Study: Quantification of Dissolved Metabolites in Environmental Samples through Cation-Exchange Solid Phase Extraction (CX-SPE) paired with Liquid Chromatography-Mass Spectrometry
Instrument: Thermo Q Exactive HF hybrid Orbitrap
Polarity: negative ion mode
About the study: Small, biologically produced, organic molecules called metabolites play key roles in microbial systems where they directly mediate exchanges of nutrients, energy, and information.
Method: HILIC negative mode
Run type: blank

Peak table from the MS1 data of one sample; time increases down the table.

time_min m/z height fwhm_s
2.90 288.059 4.7e4 22
2.90 251.997 4.7e4 21
2.91 339.905 3.6e5 12
2.91 167.836 1.6e5 9
2.91 203.869 1.1e5 7
2.91 61.998 1.0e5 16
2.91 105.935 6.4e4 14
2.91 216.830 5.3e4 6
2.93 125.899 2.2e5 13
2.93 346.873 1.4e5 8
2.93 223.799 1.3e5 10
2.93 241.051 1.0e5 21
2.93 221.801 9.9e4 5
2.93 225.796 7.5e4 9
2.93 154.014 5.3e4 14
2.93 204.935 5.3e4 7
2.93 252.101 4.8e4 10
2.93 251.106 4.7e4 12
2.93 158.126 4.3e4 38
2.94 214.833 1.4e5 7
2.94 85.040 8.3e4 64
2.94 84.044 7.1e4 25
2.94 130.930 5.8e4 11
2.94 61.009 5.7e4 14
2.94 123.019 5.3e4 24
2.94 96.044 5.1e4 25
2.94 283.629 5.1e4 89
2.94 212.876 4.2e4 56
2.96 139.936 8.0e4 12
2.96 157.012 4.8e4 22
2.96 158.055 4.4e4 14
2.96 265.158 4.4e4 30
2.96 170.027 4.1e4 8
2.97 95.968 5.3e4 10
2.97 281.249 5.3e4 109
2.97 143.965 5.0e4 11
2.99 227.058 4.4e4 10
3.00 61.017 2.6e5 7
3.00 140.962 2.0e5 8
3.00 81.952 1.9e5 10
3.00 167.053 1.6e5 7
3.00 122.962 9.8e4 8
3.00 528.006 9.1e4 10
3.00 61.004 8.0e4 19
3.00 227.627 7.4e4 21
3.00 260.130 6.5e4 43
3.00 527.982 6.4e4 12
3.00 233.155 6.4e4 26
3.00 205.051 5.7e4 10
3.00 82.960 4.9e4 25
3.00 166.093 4.4e4 152
3.00 313.932 4.2e4 22
3.02 214.081 1.8e5 167
3.02 141.001 9.8e4 26
3.02 140.394 7.5e4 10
3.02 139.538 7.2e4 9
3.02 136.998 6.7e4 6
3.02 123.950 6.2e4 9
3.02 97.947 5.8e4 8
3.02 239.113 4.8e4 65
3.02 116.959 4.3e4 9
3.04 151.039 2.9e5 17
3.04 134.072 2.2e5 10
3.04 272.019 1.7e5 168
3.04 110.043 9.3e4 27
3.04 196.065 8.8e4 53
3.04 265.149 7.4e4 50
3.04 61.027 7.3e4 29
3.04 227.031 7.0e4 5
3.04 224.944 6.8e4 12
3.04 61.036 6.4e4 60
3.04 166.957 6.3e4 79
3.04 109.941 6.2e4 68
3.04 393.010 4.2e4 135
3.05 138.067 3.7e5 5
3.05 96.056 3.3e5 13
3.05 146.072 3.1e5 10
3.05 149.046 2.1e5 10
3.05 121.040 2.0e5 10
3.05 161.083 2.0e5 11
3.05 97.040 1.9e5 29
3.05 190.073 1.8e5 9
3.05 160.062 1.7e5 26
3.05 146.035 1.5e5 12
3.05 125.035 1.5e5 12
3.05 158.072 1.3e5 21
3.05 133.040 1.2e5 33
3.05 79.029 1.1e5 14
3.05 156.056 1.0e5 21
3.05 117.045 8.8e4 22
3.05 134.059 8.5e4 22
3.05 147.031 8.4e4 8
3.05 146.047 8.0e4 20
3.05 270.009 7.4e4 17
3.05 176.057 7.1e4 8
3.05 84.027 6.8e4 43
3.05 159.031 6.4e4 7
3.05 158.035 6.3e4 16
3.05 223.074 6.1e4 22
3.05 150.030 5.9e4 39
